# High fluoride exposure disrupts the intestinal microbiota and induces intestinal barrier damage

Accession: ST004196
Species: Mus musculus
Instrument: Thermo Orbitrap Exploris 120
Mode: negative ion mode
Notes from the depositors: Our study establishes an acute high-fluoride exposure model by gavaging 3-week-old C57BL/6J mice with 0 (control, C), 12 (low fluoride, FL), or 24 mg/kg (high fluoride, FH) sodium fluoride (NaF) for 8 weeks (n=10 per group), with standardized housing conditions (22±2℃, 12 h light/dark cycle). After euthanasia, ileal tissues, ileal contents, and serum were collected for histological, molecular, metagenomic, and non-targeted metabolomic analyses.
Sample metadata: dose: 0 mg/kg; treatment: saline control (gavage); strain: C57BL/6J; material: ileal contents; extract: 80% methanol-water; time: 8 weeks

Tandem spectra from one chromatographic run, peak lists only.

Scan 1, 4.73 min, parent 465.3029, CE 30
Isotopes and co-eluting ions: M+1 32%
96.9600 6
124.0072 3
465.3076 100

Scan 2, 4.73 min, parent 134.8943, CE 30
134.8676 3
134.8943 100
134.9155 1
134.9212 1

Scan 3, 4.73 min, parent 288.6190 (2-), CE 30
96.9598 3
288.6187 100
480.2783 3
481.2823 1

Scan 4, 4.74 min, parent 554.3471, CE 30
164.0713 100

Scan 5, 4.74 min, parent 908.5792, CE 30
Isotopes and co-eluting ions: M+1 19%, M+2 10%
297.1178 6
498.2882 73
499.2912 100
500.2895 67
501.2932 7

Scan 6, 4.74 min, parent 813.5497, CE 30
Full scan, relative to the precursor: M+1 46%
405.2629 100
406.2665 20
407.2775 65

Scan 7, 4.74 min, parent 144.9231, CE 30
100.9333 100

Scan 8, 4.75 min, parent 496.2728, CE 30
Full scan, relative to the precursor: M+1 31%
496.0810 1
496.1195 1
496.2718 100
496.4640 1

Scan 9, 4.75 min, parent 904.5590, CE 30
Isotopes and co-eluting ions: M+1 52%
498.2877 100
499.2912 7

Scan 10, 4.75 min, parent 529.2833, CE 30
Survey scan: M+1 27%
96.9599 2
297.1179 1
529.2823 100

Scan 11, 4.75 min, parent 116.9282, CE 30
73.0294 1
99.9257 2
116.9283 100

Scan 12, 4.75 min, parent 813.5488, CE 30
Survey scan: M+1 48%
405.2636 33
406.2669 43
407.2762 100
408.2814 34
409.2849 10

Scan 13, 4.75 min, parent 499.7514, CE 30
297.1181 100

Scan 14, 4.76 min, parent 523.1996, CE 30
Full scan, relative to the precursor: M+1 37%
78.9588 7
87.0089 4
96.9600 100
114.9339 7
116.9283 72
152.9956 59
318.1405 5
437.2666 27
477.3201 6

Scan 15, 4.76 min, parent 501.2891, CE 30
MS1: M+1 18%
297.1178 20
298.1169 3
501.2908 100

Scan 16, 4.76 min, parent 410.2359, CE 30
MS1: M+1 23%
409.2855 2
410.2353 100

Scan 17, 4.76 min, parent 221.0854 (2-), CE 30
69.0344 8
71.0501 18
96.9599 34
121.0292 5
134.0371 5
149.0970 4
177.0918 5
221.0845 100
345.2094 22
346.2138 4

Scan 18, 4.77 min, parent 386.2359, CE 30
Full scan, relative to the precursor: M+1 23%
386.1328 2
386.2357 100
386.3672 1

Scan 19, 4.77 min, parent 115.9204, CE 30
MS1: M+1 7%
99.9256 5
115.9204 100

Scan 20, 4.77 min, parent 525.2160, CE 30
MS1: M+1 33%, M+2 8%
78.9589 12
96.9599 94
116.9283 31
152.9955 100
153.9988 5
171.0062 4
437.2665 30
438.2699 19

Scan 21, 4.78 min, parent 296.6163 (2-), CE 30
96.9599 3
296.6160 100
496.2731 3
497.2771 1

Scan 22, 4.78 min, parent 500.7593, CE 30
297.1180 100

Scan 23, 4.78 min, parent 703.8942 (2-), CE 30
296.6161 100
297.1179 29
297.6161 10

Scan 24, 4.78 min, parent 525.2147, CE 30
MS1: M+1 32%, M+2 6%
78.9589 7
96.9599 100
116.9283 20
152.9954 56
437.2662 16
438.2699 10

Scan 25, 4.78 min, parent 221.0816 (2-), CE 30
69.0345 10
71.0501 22
96.9599 36
121.0293 7
134.0370 6
149.0970 6
177.0917 6
221.0845 100
345.2097 24
346.2129 4

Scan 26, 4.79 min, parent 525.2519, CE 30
96.9599 100
116.9283 14
152.9955 26
437.2664 5
438.2698 8
525.2483 24

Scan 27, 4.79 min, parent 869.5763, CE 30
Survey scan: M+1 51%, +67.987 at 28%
463.3046 100
464.3086 6

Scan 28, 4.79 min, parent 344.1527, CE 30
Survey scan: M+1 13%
124.0071 1
344.1521 100

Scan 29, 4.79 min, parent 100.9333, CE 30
73.0292 1
100.9334 100

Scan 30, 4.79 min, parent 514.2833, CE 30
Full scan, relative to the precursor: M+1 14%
96.9599 1
514.2836 100

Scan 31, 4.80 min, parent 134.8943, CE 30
134.8676 3
134.8943 100
134.9216 1

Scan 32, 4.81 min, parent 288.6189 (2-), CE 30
96.9600 3
288.6187 100
480.2791 2
481.2840 1

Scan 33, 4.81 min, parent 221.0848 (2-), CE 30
69.0345 3
71.0501 6
96.9599 36
121.0292 2
134.0372 2
149.0970 2
177.0918 2
221.0847 100
345.2096 24
346.2129 5

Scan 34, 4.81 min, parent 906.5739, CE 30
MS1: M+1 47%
498.2879 100
499.2914 23
500.2894 13

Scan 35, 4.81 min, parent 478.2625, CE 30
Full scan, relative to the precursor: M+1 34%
53.1411 4
73.0293 1
478.2594 100

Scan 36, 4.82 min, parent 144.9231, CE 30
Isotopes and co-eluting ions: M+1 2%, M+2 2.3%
100.9334 100

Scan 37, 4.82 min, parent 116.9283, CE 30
73.0294 1
99.9257 2
116.9283 100

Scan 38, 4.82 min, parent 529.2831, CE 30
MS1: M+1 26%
96.9599 6
98.9557 1
297.1187 2
529.2822 100

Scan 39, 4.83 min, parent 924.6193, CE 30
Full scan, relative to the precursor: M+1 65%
518.3470 100
519.3508 7

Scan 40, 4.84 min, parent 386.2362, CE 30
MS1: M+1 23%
386.1062 1
386.2357 100
386.3669 1

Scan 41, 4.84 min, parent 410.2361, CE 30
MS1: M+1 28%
79.9573 1
410.2353 100

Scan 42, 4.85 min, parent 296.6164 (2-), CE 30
96.9598 3
296.6160 100
496.2719 3
497.2757 1

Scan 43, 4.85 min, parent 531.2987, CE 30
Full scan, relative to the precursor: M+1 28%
59.0342 4
531.2974 100

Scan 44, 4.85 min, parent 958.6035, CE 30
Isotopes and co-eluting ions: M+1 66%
552.3308 100
553.3344 7

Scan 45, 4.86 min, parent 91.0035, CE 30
44.9981 100

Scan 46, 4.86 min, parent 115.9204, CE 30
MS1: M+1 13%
99.9257 6
115.9205 100

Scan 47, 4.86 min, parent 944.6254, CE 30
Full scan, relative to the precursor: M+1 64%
538.3191 17
552.3315 100
553.3357 7

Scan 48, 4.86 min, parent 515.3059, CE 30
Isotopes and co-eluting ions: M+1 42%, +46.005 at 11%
453.2948 1
471.3117 1
515.2982 100

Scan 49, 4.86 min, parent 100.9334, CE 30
99.9257 1
100.9333 100
101.0241 1

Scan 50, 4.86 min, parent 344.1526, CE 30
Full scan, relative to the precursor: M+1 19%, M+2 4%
124.0071 4
199.1702 1
344.1524 100

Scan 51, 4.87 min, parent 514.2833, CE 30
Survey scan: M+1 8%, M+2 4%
96.9602 1
514.2838 100

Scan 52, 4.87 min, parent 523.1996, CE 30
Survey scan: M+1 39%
96.9600 12
116.9283 100
152.9956 16
437.2667 8

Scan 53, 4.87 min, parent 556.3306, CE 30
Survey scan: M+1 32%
555.3256 3
556.1000 1
556.3286 100
556.5555 1

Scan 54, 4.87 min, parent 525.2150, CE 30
78.9590 10
96.9599 100
116.9283 14
152.9955 75
153.9991 4
437.2664 22
438.2699 15

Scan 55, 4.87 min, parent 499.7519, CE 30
79.9571 9
80.9651 15
297.1180 100

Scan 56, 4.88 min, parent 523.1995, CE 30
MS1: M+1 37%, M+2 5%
78.9589 11
96.9600 9
116.9283 33
117.9284 12
152.9955 100
171.0060 4
437.2664 48

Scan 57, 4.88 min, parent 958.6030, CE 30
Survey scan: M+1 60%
552.3313 100
553.3347 62
554.3378 27

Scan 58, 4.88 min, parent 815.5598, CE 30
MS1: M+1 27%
405.2636 17
406.2669 23
407.2767 100
408.2812 51
409.2846 17

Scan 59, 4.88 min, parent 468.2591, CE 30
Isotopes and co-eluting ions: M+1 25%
61.9883 100

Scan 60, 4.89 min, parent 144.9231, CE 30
100.9334 100

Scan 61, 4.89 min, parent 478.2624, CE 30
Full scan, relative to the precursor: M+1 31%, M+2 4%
53.1411 4
448.3048 1
478.2597 100

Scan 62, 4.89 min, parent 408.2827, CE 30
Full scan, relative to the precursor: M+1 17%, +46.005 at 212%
407.2792 5
408.1393 1
408.1691 1
408.2814 100
408.4248 1

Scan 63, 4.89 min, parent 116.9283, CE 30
73.0295 1
99.9256 2
116.9283 100

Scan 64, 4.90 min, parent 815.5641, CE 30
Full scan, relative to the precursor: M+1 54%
407.2785 100

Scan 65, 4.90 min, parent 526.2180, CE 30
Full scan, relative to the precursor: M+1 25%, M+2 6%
96.9600 28
116.9283 100
117.9283 34
152.9955 19
438.2706 6
490.2023 5

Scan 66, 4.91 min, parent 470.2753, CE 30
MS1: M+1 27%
61.9882 100

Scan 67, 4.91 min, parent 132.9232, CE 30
100.9334 23
115.9204 100
132.9232 40

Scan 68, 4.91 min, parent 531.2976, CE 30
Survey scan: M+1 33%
59.0342 4
531.2968 100

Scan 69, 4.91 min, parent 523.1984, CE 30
78.9592 6
96.9600 12
114.9339 55
116.9283 100
152.9955 44
318.1421 10
437.2664 16

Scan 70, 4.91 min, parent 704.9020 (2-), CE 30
296.6162 100
297.1179 21

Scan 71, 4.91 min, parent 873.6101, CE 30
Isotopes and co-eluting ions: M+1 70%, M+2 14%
465.3164 100
466.3221 6

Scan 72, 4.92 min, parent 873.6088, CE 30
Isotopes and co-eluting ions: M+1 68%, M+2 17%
465.3180 100
466.3209 58

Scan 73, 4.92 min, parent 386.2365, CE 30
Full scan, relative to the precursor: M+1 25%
307.1541 1
386.2358 100

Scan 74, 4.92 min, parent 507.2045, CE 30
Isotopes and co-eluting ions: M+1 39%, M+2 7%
100.9334 7
101.9335 7
116.9282 12
117.9286 8
118.9255 7
281.2479 21
305.1239 77
473.1869 29
490.1961 9
491.1971 100

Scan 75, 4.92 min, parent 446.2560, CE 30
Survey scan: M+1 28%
124.0072 5
407.2767 11
408.2824 100
410.2871 6

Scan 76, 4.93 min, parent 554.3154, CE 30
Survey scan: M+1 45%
124.0071 7
554.3135 100

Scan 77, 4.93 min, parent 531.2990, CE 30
59.0343 4
297.1178 1
531.2975 100

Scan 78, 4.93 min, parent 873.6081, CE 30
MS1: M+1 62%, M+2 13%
465.3185 100
466.3231 4

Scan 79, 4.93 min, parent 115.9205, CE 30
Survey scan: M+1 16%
99.9256 6
115.9204 100

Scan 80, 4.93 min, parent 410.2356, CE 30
79.9572 1
365.2953 1
410.2347 100

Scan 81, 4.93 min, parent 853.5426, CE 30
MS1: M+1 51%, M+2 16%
407.2790 56
408.2828 34
409.2847 7
445.2470 19
446.2931 100
447.3079 12
448.3037 7

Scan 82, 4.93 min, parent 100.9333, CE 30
99.9257 1
100.9333 100

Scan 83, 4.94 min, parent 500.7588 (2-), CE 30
296.6160 100
297.1176 25
465.3211 6

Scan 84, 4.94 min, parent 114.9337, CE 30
97.9311 2
99.9256 4
114.9338 100

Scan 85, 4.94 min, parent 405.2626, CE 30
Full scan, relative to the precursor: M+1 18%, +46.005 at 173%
361.2724 1
405.2632 100

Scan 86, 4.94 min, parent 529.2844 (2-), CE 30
295.6075 1
296.6165 5
529.2817 100

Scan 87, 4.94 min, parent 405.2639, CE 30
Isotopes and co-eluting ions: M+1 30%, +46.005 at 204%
361.2749 1
405.2629 100

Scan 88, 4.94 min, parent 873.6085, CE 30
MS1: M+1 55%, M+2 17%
465.3202 72
466.3229 100
467.3261 34

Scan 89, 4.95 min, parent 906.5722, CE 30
497.2619 6
498.2881 100
499.2922 12

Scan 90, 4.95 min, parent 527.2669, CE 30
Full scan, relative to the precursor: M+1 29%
96.9598 3
98.9559 1
116.9283 3
117.9284 2
118.9253 1
152.9950 1
491.2055 1
527.2661 100

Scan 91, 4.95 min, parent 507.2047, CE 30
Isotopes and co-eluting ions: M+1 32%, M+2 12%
100.9333 6
101.9335 4
116.9281 8
117.9279 5
281.2478 15
305.1239 100
447.2109 4
473.1865 22
490.1939 4
491.1969 62

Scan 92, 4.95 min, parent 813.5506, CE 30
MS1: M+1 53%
405.2631 100
407.2787 54

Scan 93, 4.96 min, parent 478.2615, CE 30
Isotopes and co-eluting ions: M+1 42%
53.1412 4
478.2608 100

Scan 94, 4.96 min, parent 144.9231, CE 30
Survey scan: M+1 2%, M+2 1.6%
100.9334 100

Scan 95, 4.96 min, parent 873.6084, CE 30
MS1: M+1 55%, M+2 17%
465.3187 100
466.3219 55

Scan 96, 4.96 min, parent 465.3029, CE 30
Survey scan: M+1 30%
73.0294 4
96.9599 6
391.2832 1
435.3106 4
447.3109 2
465.3083 100

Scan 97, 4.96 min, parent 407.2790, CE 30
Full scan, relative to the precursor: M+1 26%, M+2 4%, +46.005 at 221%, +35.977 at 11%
407.1362 1
407.2786 100
407.3916 1
407.4203 1

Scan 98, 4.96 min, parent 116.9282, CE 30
73.0294 1
99.9256 1
116.9283 100

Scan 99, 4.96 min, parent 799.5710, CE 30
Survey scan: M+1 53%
407.2788 78
408.2819 100
409.2848 35

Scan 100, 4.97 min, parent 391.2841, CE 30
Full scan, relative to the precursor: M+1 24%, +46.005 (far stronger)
391.1522 1
391.1787 1
391.2831 100
391.4189 1

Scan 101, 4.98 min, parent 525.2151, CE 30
78.9590 13
96.9599 42
116.9283 26
152.9955 100
153.9990 5
437.2663 28
438.2698 20

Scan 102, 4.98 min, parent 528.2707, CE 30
96.9600 3
528.2695 100

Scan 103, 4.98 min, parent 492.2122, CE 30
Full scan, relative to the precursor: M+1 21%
100.9334 3
101.9336 1
116.9283 5
117.9286 2
289.1197 1
296.1103 1
297.1182 2
448.2211 1
474.2015 6
492.2112 100

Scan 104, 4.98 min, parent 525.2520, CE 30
78.9589 10
96.9599 41
116.9283 26
152.9955 67
153.9990 7
437.2664 13
438.2698 21
525.2499 100

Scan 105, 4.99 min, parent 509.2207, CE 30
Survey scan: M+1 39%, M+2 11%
80.9651 6
96.9600 9
116.9283 100
152.9957 7
281.2478 55
305.1240 64
463.3004 16
473.1858 9
491.1951 17

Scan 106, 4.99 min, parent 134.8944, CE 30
117.9180 1
134.8943 100

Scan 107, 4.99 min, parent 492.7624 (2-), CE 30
116.9282 5
288.6191 10
296.6162 100
297.1178 23
474.2011 9

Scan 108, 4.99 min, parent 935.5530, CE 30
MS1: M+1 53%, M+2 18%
527.2667 100
528.2704 7

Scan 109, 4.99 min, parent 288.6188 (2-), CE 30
80.9652 1
96.9600 3
288.6187 100
480.2777 2
481.2808 1

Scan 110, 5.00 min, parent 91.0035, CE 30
44.9981 100

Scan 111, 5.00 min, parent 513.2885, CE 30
57.0327 4
80.9650 5
96.9600 9
116.9284 2
124.0076 3
289.1199 8
318.1397 10
501.0629 2
513.2880 100

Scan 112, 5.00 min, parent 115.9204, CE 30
99.9256 7
115.9205 100

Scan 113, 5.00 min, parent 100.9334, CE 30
73.0295 1
100.9333 100

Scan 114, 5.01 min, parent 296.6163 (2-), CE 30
96.9599 3
296.6161 100
298.1173 1
496.2721 3
497.2774 1

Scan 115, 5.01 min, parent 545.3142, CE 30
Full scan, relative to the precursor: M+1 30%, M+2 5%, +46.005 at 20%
80.9650 1
116.9282 1
545.3137 100

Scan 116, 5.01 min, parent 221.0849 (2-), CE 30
96.9599 41
221.0849 100
345.2094 25
346.2123 5

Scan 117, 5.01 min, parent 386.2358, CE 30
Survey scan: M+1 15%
80.9649 1
124.0071 6
386.2370 100

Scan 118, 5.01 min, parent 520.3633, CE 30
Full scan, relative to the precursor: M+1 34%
130.0870 6
520.3616 100
